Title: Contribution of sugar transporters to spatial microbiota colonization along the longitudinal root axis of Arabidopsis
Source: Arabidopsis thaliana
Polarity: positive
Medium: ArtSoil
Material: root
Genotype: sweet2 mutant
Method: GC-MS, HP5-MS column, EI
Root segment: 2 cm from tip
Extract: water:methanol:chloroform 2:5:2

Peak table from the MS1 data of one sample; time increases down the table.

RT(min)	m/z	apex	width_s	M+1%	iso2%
9.79	121.0	1.0e3	2	-	-
9.80	93.0	1.9e3	2	-	-
9.80	240.0	2.0e3	2	28	14
9.80	356.0	1.0e3	2	-	-
9.80	268.9	1.0e3	3	26	-
9.81	281.0	5.5e3	2	26	22
9.81	443.1	1.8e3	2	-	-
9.81	444.1	1.2e3	2	-	-
9.81	445.1	9.7e2	2	-	-
9.81	306.1	5.0e3	2	-	-
9.81	267.0	3.6e3	2	28	-
9.81	118.0	2.4e3	2	-	-
9.82	143.0	3.3e3	2	-	-
9.82	355.0	3.1e3	2	-	-
9.82	234.1	2.8e3	2	26	-
9.82	116.0	2.6e3	2	-	-
9.82	233.1	2.3e3	2	-	-
9.82	307.1	1.9e3	1	-	-
9.83	111.1	5.4e3	2	13	-
9.83	219.0	2.2e3	1	-	-
9.83	303.1	2.0e3	1	32	13
9.83	95.0	1.9e3	2	-	-
9.83	83.0	1.4e3	2	-	-
9.83	101.9	1.4e3	2	-	-
9.83	185.0	1.3e3	2	-	-
9.83	275.1	1.1e3	2	-	-
9.88	146.0	1.5e3	1	-	-
9.89	114.0	1.7e3	2	-	-
9.89	293.1	4.1e3	2	30	12
9.89	102.0	2.0e3	2	-	-
9.89	230.0	1.5e3	2	-	-
9.90	129.0	5.8e3	2	-	-
9.90	100.0	5.8e3	2	-	-
9.90	221.1	4.2e3	2	20	-
9.90	202.1	3.9e3	1	-	-
9.90	203.1	3.7e3	2	-	-
9.90	320.1	3.3e3	2	27	16
9.90	132.0	3.0e3	2	-	-
9.90	204.0	1.7e3	1	-	-
9.90	114.0	1.7e3	2	-	-
9.90	163.0	1.1e3	1	-	-
9.90	86.0	1.9e3	2	-	-
9.90	70.0	3.5e3	2	-	-
9.90	84.1	3.0e3	2	-	-
9.90	113.1	2.5e3	2	-	-
9.90	112.0	1.6e3	2	-	-
9.90	141.1	1.5e3	2	-	-
9.90	172.0	1.1e3	2	-	-
9.91	83.0	4.1e3	2	-	-
9.91	99.1	3.8e3	2	-	-
9.91	97.0	3.5e3	2	-	-
9.91	154.1	2.6e3	2	-	-
9.91	98.1	2.5e3	2	-	-
9.91	96.0	2.4e3	3	-	-
9.91	198.1	2.3e3	2	-	-
9.91	173.0	1.7e3	2	-	-
9.91	155.1	1.5e3	2	-	-
9.91	140.0	1.4e3	1	-	-
9.91	82.0	1.0e3	2	-	-
9.91	111.0	1.0e3	2	-	-
9.91	228.1	5.7e3	1	19	-
9.91	87.0	4.6e3	2	-	-
9.91	89.0	4.2e3	2	-	-
9.91	157.0	3.1e3	2	-	-
9.91	171.0	2.1e3	4	-	-
9.93	268.0	1.3e3	2	-	-
9.93	142.0	2.5e3	2	-	-
9.94	174.0	1.1e3	2	-	-
9.95	242.0	1.1e3	2	26	-
9.96	128.0	2.2e3	3	-	-
9.96	228.0	1.4e3	2	-	-
9.98	337.1	3.3e3	1	23	-
9.98	181.0	2.7e3	2	-	-
9.98	238.0	1.8e3	2	-	-
9.98	352.0	1.4e3	1	-	-
9.98	141.9	1.4e3	2	-	-
9.98	171.0	1.1e3	2	-	-
9.98	156.0	2.5e3	2	-	-
9.98	153.0	2.5e3	1	-	-
9.98	114.0	1.4e3	2	-	-
9.99	283.1	6.0e3	2	26	12
9.99	68.0	1.4e3	2	-	-
9.99	191.0	4.5e3	2	24	-
9.99	158.0	2.6e3	2	-	-
9.99	186.0	1.3e3	1	-	-
9.99	248.9	1.2e3	2	-	-
9.99	157.0	1.1e3	3	-	-
9.99	250.9	1.0e3	2	-	-
9.99	261.1	3.0e3	2	20	21
9.99	205.0	2.3e3	2	-	-
9.99	339.0	1.9e3	2	38	-
9.99	323.0	1.6e3	2	33	-
9.99	115.9	1.1e3	3	-	-
9.99	443.1	5.9e3	2	-	-
9.99	445.1	2.1e3	2	27	-
9.99	192.9	1.4e3	2	-	-
9.99	264.9	1.3e3	2	-	-
10.00	444.2	3.1e3	1	-	-
10.00	239.1	4.8e3	2	-	-
10.00	254.1	4.6e3	2	-	-
